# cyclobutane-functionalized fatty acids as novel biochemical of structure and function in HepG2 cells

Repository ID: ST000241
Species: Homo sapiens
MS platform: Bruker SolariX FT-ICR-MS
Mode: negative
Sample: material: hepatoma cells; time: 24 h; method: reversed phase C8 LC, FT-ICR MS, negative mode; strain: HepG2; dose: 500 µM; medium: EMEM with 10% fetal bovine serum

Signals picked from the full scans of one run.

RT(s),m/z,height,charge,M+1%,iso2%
2605,882.600,6.3e4,-,-,-
2608,766.521,1.5e5,-,-,-
2608,858.655,1.1e5,-,-,-
2609,855.572,9.3e4,-,-,-
2609,826.539,9.2e4,-,-,-
2614,1372.876,1.4e5,-,-,-
2614,747.547,8.0e4,-,-,-
2615,1423.901,1.0e5,-,-,-
2624,830.549,1.1e5,-,-,-
2626,742.522,7.5e4,-,-,-
2626,276.875,7.2e4,-,-,-
2626,826.539,6.3e4,-,-,-
2628,807.575,9.4e4,-,-,-
2631,847.560,1.1e5,-,-,-
2632,768.538,8.5e4,-,-,-
2634,981.098,9.9e4,-,-,-
2637,740.507,1.2e5,-,-,-
2640,830.549,1.3e5,-,-,-
2642,742.522,9.3e4,-,-,-
2645,747.548,8.7e4,-,-,-
2645,826.539,7.7e4,-,-,-
2647,882.596,7.5e4,-,-,-
2648,858.654,9.4e4,-,-,-
2649,807.575,1.3e5,-,-,-
2654,778.531,1.0e5,-,-,-
2655,847.559,1.1e5,-,-,-
2657,459.196,8.4e4,-,-,-
2658,826.538,1.2e5,-,-,-
2666,766.521,1.4e5,-,-,-
2666,830.549,1.3e5,-,-,-
2666,847.558,9.2e4,-,-,-
2667,1453.935,1.5e5,-,-,-
2667,778.531,1.1e5,-,-,-
2669,768.537,8.5e4,-,-,-
2669,276.875,7.0e4,-,-,-
2673,899.556,8.0e4,-,-,-
2675,747.549,8.4e4,-,-,-
2679,459.196,8.0e4,-,-,-
2687,830.549,1.2e5,-,-,-
2688,855.572,1.2e5,-,-,-
2688,898.553,1.1e5,-,-,-
2690,826.537,1.1e5,-,-,-
2697,276.875,6.2e4,-,-,-
2700,740.506,1.2e5,-,-,-
2702,830.549,1.1e5,-,-,-
2706,768.538,1.2e5,-,-,-
2706,847.559,8.7e4,-,-,-
2706,778.533,7.8e4,-,-,-
2708,870.524,6.8e4,-,-,-
2710,649.793,1.0e5,-,-,-
2710,981.100,7.3e4,-,-,-
2712,899.556,8.4e4,-,-,-
2716,898.554,1.2e5,-,-,-
2716,879.571,8.0e4,-,-,-
2718,807.574,1.3e5,-,-,-
2718,751.515,1.3e5,-,-,-
2718,778.530,7.6e4,-,-,-
2720,742.522,1.3e5,-,-,-
2721,847.558,9.3e4,-,-,-
2721,826.538,1.0e5,-,-,-
2721,276.875,7.7e4,-,-,-
2726,858.601,1.1e5,-,-,-
2727,459.196,7.2e4,-,-,-
2728,1453.932,1.1e5,-,-,-
2729,1447.896,1.0e5,-,-,-
2730,794.550,9.4e4,-,-,-
2730,747.549,8.2e4,-,-,-
2735,830.591,9.6e4,-,-,-
2736,855.571,9.9e4,-,-,-
2737,858.654,1.0e5,-,-,-
2742,830.549,1.1e5,-,-,-
2744,858.601,1.0e5,-,-,-
2745,898.553,1.2e5,-,-,-
2748,981.099,9.2e4,-,-,-
2753,826.538,1.1e5,-,-,-
2753,276.875,5.6e4,-,-,-
2754,878.567,1.4e5,-,-,-
2755,768.537,1.0e5,-,-,-
2756,740.507,1.4e5,-,-,-
2757,855.571,1.2e5,-,-,-
2758,767.523,1.2e5,-,-,-
2764,671.068,1.4e5,-,-,-
2764,768.536,1.4e5,-,-,-
2766,826.537,1.1e5,-,-,-
2767,459.196,7.6e4,-,-,-
2769,742.522,1.3e5,-,-,-
2769,830.591,8.1e4,-,-,-
2772,740.506,9.7e4,-,-,-
2773,794.550,9.7e4,-,-,-
2773,898.553,1.3e5,-,-,-
2775,855.571,8.5e4,-,-,-
2776,899.556,1.0e5,-,-,-
2784,778.531,8.3e4,-,-,-
2785,767.525,8.2e4,-,-,-
2786,847.559,9.1e4,-,-,-
2787,751.514,1.2e5,-,-,-
2788,858.599,8.6e4,-,-,-
2790,830.591,9.2e4,-,-,-
2791,826.539,1.5e5,-,-,-
2792,459.196,9.9e4,-,-,-
2797,858.656,7.3e4,-,-,-
2798,768.537,9.7e4,-,-,-
2799,742.522,1.2e5,-,-,-
2803,1451.925,1.3e5,-,-,-
2804,276.875,6.1e4,-,-,-
2809,847.559,1.2e5,-,-,-
2810,828.085,9.8e4,-,-,-
2811,740.507,9.7e4,-,-,-
2813,870.522,7.4e4,-,-,-
2814,804.552,1.0e5,-,-,-
2816,827.082,1.4e5,-,-,-
2816,832.589,8.5e4,-,-,-
2816,276.875,6.0e4,-,-,-
2818,740.506,7.5e4,-,-,-
2820,898.553,1.2e5,-,-,-
2824,742.522,1.1e5,-,-,-
2825,1427.919,9.2e4,-,-,-
2830,981.098,1.4e5,-,-,-
2830,751.514,1.0e5,-,-,-
2831,826.539,1.4e5,-,-,-
2839,742.522,1.0e5,-,-,-
2841,898.554,1.1e5,-,-,-
2842,833.591,7.4e4,-,-,-
2848,832.574,1.3e5,-,-,-
2848,855.572,1.3e5,-,-,-
2850,981.098,1.1e5,-,-,-
2852,847.561,8.8e4,-,-,-
2854,1401.904,8.7e4,-,-,-
2856,740.505,8.7e4,-,-,-
2858,870.524,8.2e4,-,-,-
2859,858.600,8.1e4,-,-,-
2870,768.536,8.2e4,-,-,-
2871,742.522,1.2e5,-,-,-
2881,981.098,1.1e5,-,-,-
2882,844.509,9.1e4,-,-,-
2884,751.514,7.5e4,-,-,-
2887,1401.906,1.1e5,-,-,-
2888,857.588,1.3e5,-,-,-
2890,1426.919,1.4e5,-,-,-
2893,832.574,1.3e5,-,-,-
2894,878.567,1.3e5,-,-,-
2897,981.097,1.4e5,-,-,-
2898,459.197,7.0e4,-,-,-
2900,826.539,1.2e5,-,-,-
2900,767.524,9.4e4,-,-,-
2901,740.507,1.1e5,-,-,-
2902,751.515,1.2e5,-,-,-
2903,855.571,1.1e5,-,-,-
2905,804.546,7.5e4,-,-,-
2907,832.590,9.7e4,-,-,-
2909,981.098,1.2e5,-,-,-
2915,740.506,1.2e5,-,-,-
2916,826.539,9.7e4,-,-,-
2919,1425.916,1.1e5,-,-,-
2921,1427.924,9.1e4,-,-,-
2925,832.575,1.3e5,-,-,-
2926,459.196,8.5e4,-,-,-
2928,1454.952,1.2e5,-,-,-
2933,743.526,6.9e4,-,-,-
2934,1399.899,1.1e5,-,-,-
2934,981.098,9.3e4,-,-,-
2937,1427.926,1.4e5,-,-,-
2937,855.570,1.1e5,-,-,-
2937,858.654,1.2e5,-,-,-
2939,831.638,1.4e5,-,-,-
2939,878.567,1.3e5,-,-,-
2942,827.083,1.5e5,-,-,-
2950,1453.938,1.5e5,-,-,-
2956,1400.904,1.3e5,-,-,-
2956,870.524,8.5e4,-,-,-
2957,740.506,7.3e4,-,-,-
2958,981.099,8.6e4,-,-,-
2959,1454.946,1.2e5,-,-,-
2964,742.522,1.4e5,-,-,-
2966,766.521,1.1e5,-,-,-
2966,878.567,1.0e5,-,-,-
2970,1453.938,1.5e5,-,-,-
2979,751.515,9.8e4,-,-,-
2980,718.524,6.6e4,-,-,-
2982,830.549,1.1e5,-,-,-
2984,981.099,9.8e4,-,-,-
2986,832.574,1.3e5,-,-,-
2986,766.521,1.1e5,-,-,-
2988,855.571,9.7e4,-,-,-
2988,858.600,9.7e4,-,-,-
2990,740.506,1.1e5,-,-,-
2992,858.655,9.4e4,-,-,-
2994,857.587,1.5e5,-,-,-
2994,878.567,1.0e5,-,-,-
2996,830.550,9.9e4,-,-,-
2997,882.598,9.2e4,-,-,-
2998,858.601,9.5e4,-,-,-
2999,847.559,1.2e5,-,-,-
3002,743.525,7.6e4,-,-,-
3004,855.572,1.2e5,-,-,-
3007,981.098,1.2e5,-,-,-
3007,878.568,9.2e4,-,-,-
3009,827.083,1.5e5,-,-,-
3010,879.570,9.2e4,-,-,-
3012,833.590,7.9e4,-,-,-
3015,766.520,1.2e5,-,-,-
3016,858.655,9.8e4,-,-,-
3016,650.057,7.2e4,-,-,-
3017,1453.942,1.4e5,-,-,-
3017,830.549,9.6e4,-,-,-
3020,844.510,8.9e4,-,-,-
3022,832.575,1.4e5,-,-,-
3026,1454.946,1.2e5,-,-,-
3026,794.551,9.1e4,-,-,-
3029,1453.939,1.2e5,-,-,-
3030,671.068,1.5e5,-,-,-
3031,740.507,9.6e4,-,-,-
3035,766.521,1.1e5,-,-,-
3036,898.554,1.3e5,-,-,-
3037,831.636,9.5e4,-,-,-
3042,830.549,9.9e4,-,-,-
3042,882.599,9.2e4,-,-,-
3045,981.099,1.1e5,-,-,-
3047,833.590,9.0e4,-,-,-
3049,827.541,1.0e5,-,-,-
3049,459.196,6.8e4,-,-,-
3061,740.506,1.2e5,-,-,-
3062,769.541,1.1e5,-,-,-
3065,871.528,1.0e5,-,-,-
3065,875.558,1.0e5,-,-,-
3066,1402.920,1.2e5,-,-,-
3067,716.508,1.0e5,-,-,-
3069,1401.913,1.4e5,-,-,-
3069,794.551,1.4e5,-,-,-
3069,766.521,1.3e5,-,-,-
3071,899.557,1.5e5,-,-,-
3072,751.571,1.2e5,-,-,-
3072,718.523,1.1e5,-,-,-
3074,879.571,1.3e5,-,-,-
3074,805.560,1.3e5,-,-,-
3074,829.621,1.1e5,-,-,-
3074,276.875,1.2e5,-,-,-
3074,276.203,8.1e4,-,-,-
3077,828.534,1.4e5,-,-,-
3077,982.101,9.0e4,-,-,-
3077,830.602,7.6e4,-,-,-
3077,277.210,6.6e4,-,-,-
3078,862.513,1.1e5,-,-,-
3078,897.541,1.0e5,-,-,-
3080,916.558,1.5e5,-,-,-
3080,267.531,7.2e4,-,-,-
3082,258.858,7.3e4,-,-,-
3084,764.526,1.1e5,-,-,-
3084,802.520,1.1e5,-,-,-
3087,859.604,1.3e5,-,-,-
3087,268.874,7.7e4,-,-,-
3088,669.085,9.6e4,-,-,-
3089,816.555,1.2e5,-,-,-
3091,804.543,1.5e5,-,-,-
3092,838.495,8.4e4,-,-,-
3094,870.525,1.1e5,-,-,-
3094,223.036,8.0e4,-,-,-
3096,806.591,9.4e4,-,-,-
3096,804.612,8.2e4,-,-,-
3097,761.562,7.7e4,-,-,-
3098,806.552,1.0e5,-,-,-
3099,778.545,8.8e4,-,-,-
3099,268.875,8.6e4,-,-,-
3105,982.101,8.8e4,-,-,-
3107,669.086,9.7e4,-,-,-
3113,828.084,1.0e5,-,-,-
3119,982.100,1.1e5,-,-,-
3135,828.086,9.9e4,-,-,-
3154,981.099,1.4e5,-,-,-
3160,223.036,5.7e4,-,-,-
3163,669.085,9.4e4,-,-,-
3218,223.036,5.4e4,-,-,-
3239,223.036,6.0e4,-,-,-
3250,650.062,7.2e4,-,-,-
3251,981.099,1.2e5,-,-,-
3261,223.036,6.7e4,-,-,-
3267,669.056,7.1e4,-,-,-
3281,981.098,1.1e5,-,-,-
3285,223.036,5.6e4,-,-,-
3290,649.969,7.1e4,-,-,-
3293,223.036,6.6e4,-,-,-
3298,981.098,1.3e5,-,-,-
3325,981.098,1.2e5,-,-,-
3376,981.099,1.1e5,-,-,-
3396,669.086,7.8e4,-,-,-
3403,981.099,1.3e5,-,-,-
3412,649.760,8.3e4,-,-,-
3432,981.098,1.3e5,-,-,-
3489,828.084,8.3e4,-,-,-
3501,981.099,1.5e5,-,-,-
3502,223.036,4.9e4,-,-,-
3525,981.099,9.0e4,-,-,-
3555,981.098,1.3e5,-,-,-
3563,669.086,9.4e4,-,-,-
3576,981.097,1.2e5,-,-,-
